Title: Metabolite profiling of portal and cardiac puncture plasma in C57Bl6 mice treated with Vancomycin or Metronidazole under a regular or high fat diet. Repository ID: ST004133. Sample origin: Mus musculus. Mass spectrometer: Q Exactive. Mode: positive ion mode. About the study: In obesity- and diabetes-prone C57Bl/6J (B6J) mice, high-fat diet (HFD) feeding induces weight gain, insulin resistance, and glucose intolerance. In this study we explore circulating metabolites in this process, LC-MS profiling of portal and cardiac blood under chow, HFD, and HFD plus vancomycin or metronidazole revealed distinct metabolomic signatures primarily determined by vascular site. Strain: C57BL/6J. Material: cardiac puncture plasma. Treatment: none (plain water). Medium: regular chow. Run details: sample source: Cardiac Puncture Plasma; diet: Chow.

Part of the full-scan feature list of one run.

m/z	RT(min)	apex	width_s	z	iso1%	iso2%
497.378	7.86	5.8e5	3	-	-	-
510.389	7.86	3.8e5	4	-	-	-
502.322	7.86	3.5e5	5	-	-	-
124.333	7.86	1.8e5	3	-	-	-
602.279	7.87	6.9e5	7	-	-	-
465.283	7.87	6.3e5	5	-	-	-
479.330	7.87	2.0e5	4	-	-	-
140.999	7.87	3.2e5	4	-	-	-
777.980	7.87	1.9e5	3	2	85	-
586.305	7.88	5.8e5	7	1	36	-
540.362	7.88	5.1e5	4	1	32	-
465.784	7.88	3.6e5	4	-	-	-
765.979	7.88	2.5e5	3	2	96	-
245.148	7.88	2.4e5	3	-	-	-
120.101	7.88	1.4e6	2	1	10	-
116.106	7.88	3.6e5	4	-	-	-
556.275	7.88	2.0e5	6	-	-	-
508.373	7.89	8.9e5	3	1	29	-
90.054	7.89	7.7e5	1	-	-	-
90.976	7.90	4.0e5	5	-	-	-
580.240	7.91	3.4e5	3	-	-	-
84.911	7.91	1.0e6	2	-	-	-
482.321	7.92	2.7e6	4	1	25	5
86.908	7.92	4.6e5	5	-	-	-
276.153	7.92	1.8e5	3	-	-	-
421.256	7.93	2.2e5	5	2	57	-
532.277	7.94	2.7e6	3	1	28	-
520.277	7.94	9.9e5	3	1	26	7
84.911	7.94	9.7e5	3	-	-	-
645.320	7.94	2.8e5	4	-	-	-
516.303	7.94	2.0e6	4	1	27	-
584.289	7.94	1.9e5	3	1	34	-
629.346	7.95	7.4e5	4	1	30	-
504.303	7.95	6.9e5	3	1	24	-
627.330	7.95	4.5e5	2	1	25	-
646.119	7.95	2.1e5	3	1	21	-
155.080	7.95	2.7e5	4	-	-	-
344.981	7.95	2.2e5	3	-	-	-
662.093	7.95	1.8e5	2	-	-	-
149.992	7.95	2.0e6	4	-	-	-
372.049	7.95	7.6e5	3	1	10	7
329.007	7.95	5.7e5	3	1	10	9
467.104	7.95	2.8e5	3	1	17	-
492.306	7.95	2.8e5	4	-	-	-
388.023	7.95	1.8e5	3	-	-	-
165.966	7.96	1.1e6	3	-	-	-
261.020	7.96	4.2e5	3	-	-	-
615.367	7.96	3.7e5	3	1	37	-
758.562	7.96	2.8e5	9	-	-	-
578.133	7.96	2.4e5	3	1	19	-
562.323	7.96	2.4e5	5	1	30	-
689.160	7.96	2.1e5	2	1	19	-
653.346	7.96	1.9e5	4	1	40	-
356.075	7.96	1.6e6	3	1	10	-
520.313	7.96	9.2e5	3	1	32	-
245.046	7.96	7.5e5	3	1	7	-
522.353	7.96	3.6e5	6	-	-	-
535.092	7.96	1.8e5	3	1	21	-
504.339	7.97	1.4e6	3	1	28	4
91.051	7.97	1.7e5	3	-	-	-
313.033	7.97	5.9e5	4	1	8	-
131.081	7.97	1.7e5	3	-	-	-
348.067	7.98	1.6e6	7	-	-	-
546.350	7.98	2.8e5	4	1	40	-
91.058	7.98	1.2e6	2	-	-	-
601.316	7.98	3.3e5	3	1	28	-
370.049	7.98	2.6e5	6	1	12	-
202.117	7.99	1.3e6	6	1	9	-
490.287	7.99	1.3e6	3	1	25	-
512.332	7.99	8.2e5	4	1	27	5
156.016	7.99	2.5e5	3	-	-	-
138.054	7.99	2.4e6	1	-	-	-
506.261	7.99	1.2e6	3	1	27	-
550.287	7.99	4.1e5	3	1	29	11
534.313	7.99	4.3e5	3	1	30	-
118.060	8.00	3.6e5	3	-	-	-
131.117	8.00	2.9e5	3	1	8	-
355.279	8.00	7.4e5	4	1	20	-
474.288	8.01	3.7e5	10	-	-	-
171.148	8.02	1.0e6	9	-	-	-
245.074	8.02	6.0e5	28	-	-	-
176.010	8.02	4.5e5	4	1	10	7
162.075	8.02	2.5e5	22	-	-	-
445.285	8.02	2.3e5	5	-	-	-
487.295	8.02	5.4e5	5	2	51	-
160.036	8.02	2.9e5	4	1	10	-
304.173	8.03	4.5e5	4	1	17	-
106.086	8.03	3.5e5	3	-	-	-
114.091	8.03	1.6e6	3	-	-	-
474.789	8.03	2.0e5	6	-	-	-
126.091	8.04	9.5e5	4	1	8	-
176.028	8.04	2.3e5	5	-	-	-
143.117	8.04	1.5e6	4	1	6	-
270.108	8.04	4.6e5	3	1	14	-
133.068	8.05	4.1e5	4	1	13	-
217.103	8.05	1.8e5	9	-	-	-
254.134	8.06	5.5e5	3	1	11	-
334.257	8.06	4.2e5	3	-	-	-
145.169	8.06	2.1e5	27	1	13	-
239.147	8.06	2.0e5	26	-	-	-
204.675	8.06	1.8e5	3	2	27	-
120.002	8.07	7.2e5	1	-	-	-
171.185	8.07	4.9e5	488	1	13	-
354.136	8.08	2.1e5	3	-	-	-
542.318	8.08	4.7e5	4	1	27	-
391.120	8.08	3.5e5	3	1	21	-
154.046	8.08	3.1e5	2	-	-	-
519.322	8.08	2.8e5	5	-	-	-
562.322	8.08	2.2e5	4	-	-	-
189.051	8.08	1.9e5	17	-	-	-
170.020	8.08	1.7e5	3	-	-	-
87.055	8.09	3.7e5	5	-	-	-
135.976	8.09	3.4e5	4	-	-	-
116.033	8.09	2.0e5	4	-	-	-
155.042	8.09	2.6e6	2	1	5	-
177.024	8.09	1.4e6	3	1	6	-
171.016	8.09	1.4e6	2	1	6	8
192.997	8.09	1.1e6	3	1	5	7
120.002	8.09	9.7e5	3	1	3	-
208.971	8.09	4.4e5	3	1	6	16
625.331	8.09	3.3e5	3	2	53	-
658.304	8.09	1.7e5	4	-	-	-
152.067	8.10	4.1e5	2	-	-	-
134.063	8.10	3.1e5	4	-	-	-
636.322	8.10	2.4e5	3	2	69	-
213.037	8.10	2.3e5	2	-	-	-
174.049	8.10	2.2e5	3	-	-	-
546.350	8.10	2.1e5	4	1	33	-
633.318	8.10	1.9e5	3	2	61	-
655.300	8.10	1.8e5	3	2	60	-
256.095	8.10	1.8e5	3	1	21	-
331.057	8.10	1.7e5	3	-	-	-
647.313	8.10	3.4e5	3	2	67	-
427.299	8.10	2.8e5	5	2	44	-
76.075	8.11	1.9e6	1	-	-	-
443.269	8.12	2.3e5	5	2	45	-
130.049	8.12	5.1e5	1	-	-	-
345.136	8.13	8.3e5	3	1	14	4
496.301	8.14	7.9e5	6	2	45	-
167.012	8.14	1.9e5	14	-	-	-
139.122	8.16	2.7e5	20	-	-	-
84.044	8.16	5.6e5	1	-	-	-
173.077	8.16	2.8e5	13	-	-	-
125.985	8.16	1.9e5	14	-	-	-
167.021	8.17	5.2e5	1	-	-	-
110.026	8.17	2.5e5	3	-	-	-
222.987	8.18	3.7e5	6	-	-	-
509.309	8.18	3.7e5	4	2	60	-
203.113	8.19	4.5e5	3	-	-	-
191.039	8.19	2.6e6	6	1	6	-
167.021	8.19	2.2e6	4	1	5	9
337.107	8.19	5.9e5	5	-	-	-
186.028	8.19	3.4e5	4	-	-	-
272.206	8.19	2.7e5	3	-	-	-
207.013	8.20	1.6e6	6	-	-	-
171.075	8.20	9.8e5	4	-	-	-
244.585	8.20	5.4e5	4	2	41	-
170.055	8.20	5.1e5	5	-	-	-
527.139	8.20	4.4e5	6	-	-	-
127.049	8.20	3.4e5	3	-	-	-
375.062	8.20	3.2e5	5	-	-	-
154.097	8.20	1.9e5	3	-	-	-
488.164	8.20	9.8e5	3	1	32	-
102.054	8.20	2.8e5	4	-	-	-
315.125	8.21	1.3e6	5	1	12	-
219.096	8.21	6.0e5	4	-	-	-
148.073	8.21	1.9e6	4	-	-	-
543.113	8.21	2.7e5	3	-	-	-
101.070	8.21	2.3e6	4	1	4	-
187.036	8.21	2.1e5	4	-	-	-
159.981	8.21	1.8e5	2	-	-	-
293.143	8.21	1.8e5	3	-	-	-
148.081	8.22	4.5e5	4	-	-	-
542.318	8.22	2.7e5	2	-	-	-
188.033	8.22	2.5e5	3	-	-	-
248.168	8.22	1.9e5	6	-	-	-
290.157	8.22	2.8e6	4	1	14	-
161.091	8.22	8.1e5	4	-	-	-
129.065	8.22	2.8e5	3	-	-	-
183.073	8.22	2.6e5	4	-	-	-
526.119	8.22	2.3e5	4	-	-	-
474.287	8.22	2.2e5	2	-	-	-
144.065	8.22	1.7e5	5	-	-	-
171.148	8.23	1.2e6	10	-	-	-
168.005	8.23	6.5e5	5	-	-	-
203.138	8.23	4.9e5	4	-	-	-
132.101	8.24	9.4e5	5	1	7	-
359.088	8.24	5.2e5	7	-	-	-
114.066	8.24	2.4e5	6	-	-	-
509.800	8.24	2.1e5	3	-	-	-
117.067	8.24	3.5e5	4	-	-	-
409.111	8.24	1.8e5	2	-	-	-
241.103	8.25	3.8e5	4	-	-	-
440.136	8.25	2.1e5	5	2	78	-
465.283	8.25	2.2e5	3	-	-	-
518.315	8.25	1.3e6	10	-	-	-
160.034	8.25	3.2e5	3	-	-	-
135.101	8.25	3.0e5	50	-	-	-
167.153	8.25	2.3e5	27	-	-	-
506.204	8.25	1.9e5	2	-	-	-
